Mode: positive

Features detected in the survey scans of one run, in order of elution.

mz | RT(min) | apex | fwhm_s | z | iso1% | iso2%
570.463 | 14.31 | 1.6e1 | 4 | - | - | -
270.098 | 14.31 | 1.3e1 | 3 | - | - | -
638.649 | 14.31 | 4.1e0 | 5 | - | - | -
141.990 | 14.32 | 3.4e1 | 6 | - | - | -
114.023 | 14.32 | 1.2e1 | 4 | - | - | -
399.318 | 14.32 | 9.5e0 | 6 | - | - | -
100.016 | 14.33 | 2.1e1 | 9 | - | - | -
443.344 | 14.33 | 1.5e1 | 8 | - | - | -
492.457 | 14.33 | 9.1e0 | 5 | - | - | -
101.014 | 14.34 | 1.0e1 | 5 | - | - | -
715.201 | 14.35 | 7.1e0 | 5 | - | - | -
186.986 | 14.36 | 2.9e1 | 5 | - | - | -
117.968 | 14.36 | 1.0e1 | 4 | - | - | -
313.908 | 14.36 | 9.1e0 | 5 | - | - | -
161.988 | 14.36 | 5.1e0 | 5 | - | - | -
158.973 | 14.37 | 7.1e0 | 6 | - | - | -
102.130 | 14.38 | 1.5e1 | 3 | - | - | -
494.478 | 14.38 | 1.1e1 | 9 | - | - | -
546.501 | 14.38 | 1.0e1 | 5 | - | - | -
182.193 | 14.38 | 9.1e0 | 3 | - | - | -
575.407 | 14.38 | 8.1e0 | 3 | - | - | -
314.277 | 14.39 | 1.1e1 | 5 | - | - | -
490.457 | 14.39 | 9.1e0 | 6 | - | - | -
542.196 | 14.39 | 6.1e0 | 6 | - | - | -
313.281 | 14.40 | 4.1e1 | 5 | - | - | -
182.966 | 14.40 | 4.0e1 | 5 | - | - | -
113.020 | 14.40 | 3.1e1 | 10 | - | - | -
510.533 | 14.41 | 6.1e0 | 3 | - | - | -
112.519 | 14.42 | 3.3e1 | 23 | - | - | -
539.190 | 14.42 | 1.8e1 | 5 | - | - | -
505.257 | 14.42 | 1.3e1 | 4 | - | - | -
114.020 | 14.43 | 9.1e0 | 10 | - | - | -
558.504 | 14.43 | 6.1e0 | 6 | - | - | -
137.975 | 14.43 | 5.1e0 | 7 | - | - | -
140.999 | 14.43 | 4.3e1 | 21 | - | - | -
536.527 | 14.43 | 9.1e0 | 7 | - | - | -
604.569 | 14.43 | 8.1e0 | 5 | - | - | -
241.890 | 14.45 | 2.0e1 | 9 | - | - | -
311.268 | 14.45 | 1.5e1 | 8 | - | - | -
256.918 | 14.45 | 1.5e1 | 4 | - | - | -
